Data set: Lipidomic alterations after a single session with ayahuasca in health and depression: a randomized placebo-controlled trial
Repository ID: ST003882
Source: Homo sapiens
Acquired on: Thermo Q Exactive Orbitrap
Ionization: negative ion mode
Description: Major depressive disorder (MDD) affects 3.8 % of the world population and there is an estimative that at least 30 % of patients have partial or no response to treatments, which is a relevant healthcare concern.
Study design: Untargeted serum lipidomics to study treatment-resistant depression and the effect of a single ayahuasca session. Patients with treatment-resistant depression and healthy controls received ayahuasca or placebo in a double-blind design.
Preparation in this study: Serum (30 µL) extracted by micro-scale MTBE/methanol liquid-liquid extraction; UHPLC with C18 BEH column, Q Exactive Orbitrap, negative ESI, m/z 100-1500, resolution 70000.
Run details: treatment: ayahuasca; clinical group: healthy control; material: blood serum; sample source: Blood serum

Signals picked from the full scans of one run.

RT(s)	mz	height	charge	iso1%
115	582.9733	4.3e5	-	-
115	686.9587	4.1e5	-	-
115	656.9965	3.6e5	-	-
115	664.9223	3.3e5	-	-
115	545.0157	3.3e5	-	-
115	739.0002	3.3e5	-	-
115	410.9872	3.2e5	-	-
115	526.9879	3.2e5	-	-
115	492.9902	3.0e5	-	-
115	649.0091	2.9e5	-	-
115	255.9603	2.9e5	1	27
115	307.9977	2.3e5	-	-
115	591.0247	2.3e5	-	-
115	768.9617	2.2e5	-	-
115	389.0764	2.2e5	-	-
115	225.9947	2.2e5	-	-
115	364.9786	2.1e5	-	-
115	783.0255	2.1e5	-	-
115	256.9581	2.0e5	-	-
115	317.1604	2.0e5	-	-
115	627.0184	2.0e5	-	-
115	608.9908	1.9e5	-	-
115	297.0080	1.8e5	-	-
115	276.9920	1.8e5	-	-
115	141.2329	1.8e5	-	-
115	315.1451	1.7e5	-	-
115	240.9454	1.7e5	-	-
115	164.9571	1.7e5	-	-
115	155.0325	1.7e5	-	-
115	660.8409	1.6e5	-	-
115	271.1187	1.5e5	-	-
115	413.0028	1.5e5	-	-
115	337.2361	1.3e5	-	-
115	227.0527	1.2e5	-	-
115	300.0095	1.2e5	-	-
115	157.0506	1.2e5	-	-
115	273.1346	1.1e5	-	-
115	197.0799	1.1e5	-	-
115	313.1657	1.0e5	-	-
115	371.1700	1.0e5	-	-
115	287.0447	9.5e4	-	-
115	257.1032	8.4e4	-	-
115	390.2945	8.3e4	-	-
115	113.0609	7.5e4	-	-
115	361.1873	7.3e4	-	-
116	118.9695	3.7e5	-	-
116	522.8970	1.9e5	-	-
116	417.2128	1.7e5	-	-
116	389.1821	1.5e5	-	-
116	331.0001	1.5e5	-	-
116	415.2337	1.2e5	-	-
116	357.1918	1.2e5	-	-
116	319.0337	1.2e5	-	-
116	389.2182	1.1e5	-	-
116	313.1299	9.7e4	-	-
116	519.2809	9.1e4	-	-
116	347.1712	9.1e4	-	-
116	176.9294	9.1e4	-	-
116	289.1292	8.6e4	-	-
116	275.1502	8.6e4	-	-
116	322.9487	8.3e4	-	-
116	213.1134	6.7e4	-	-
116	364.9512	2.5e5	-	-
116	560.9371	1.7e5	-	-
116	301.2174	1.6e5	-	-
116	314.9822	1.4e5	-	-
116	583.9195	1.2e5	-	-
116	171.0275	1.2e5	-	-
116	600.8748	1.0e5	-	-
116	317.1969	7.3e4	-	-
117	578.8926	1.7e5	-	-
117	283.0286	1.2e5	-	-
117	277.9426	1.1e5	-	-
118	336.9099	3.8e5	-	-
118	496.8904	2.0e5	-	-
118	186.1136	7.8e4	-	-
119	197.9631	3.0e5	-	-
119	144.0277	2.1e5	-	-
119	396.8765	1.4e5	-	-
120	121.9441	3.7e5	-	-
120	148.9701	2.5e5	-	-
120	556.8571	1.5e5	1	35
120	230.0281	1.2e5	-	-
120	415.8869	1.1e5	-	-
120	145.0870	7.9e4	-	-
120	125.9000	7.7e4	-	-
120	172.1061	6.8e4	-	-
121	474.8539	1.7e5	-	-
121	474.9082	1.0e5	-	-
121	156.9515	8.0e4	-	-
122	247.1703	1.4e5	-	-
123	316.9246	1.3e5	-	-
125	125.9000	9.7e4	-	-
125	279.9180	7.8e4	-	-
129	172.9501	7.4e4	-	-
129	112.0016	6.8e4	-	-
129	202.0264	6.6e4	-	-
131	654.8083	9.8e4	-	-
131	299.2017	7.4e4	-	-
131	313.1654	8.1e4	-	-
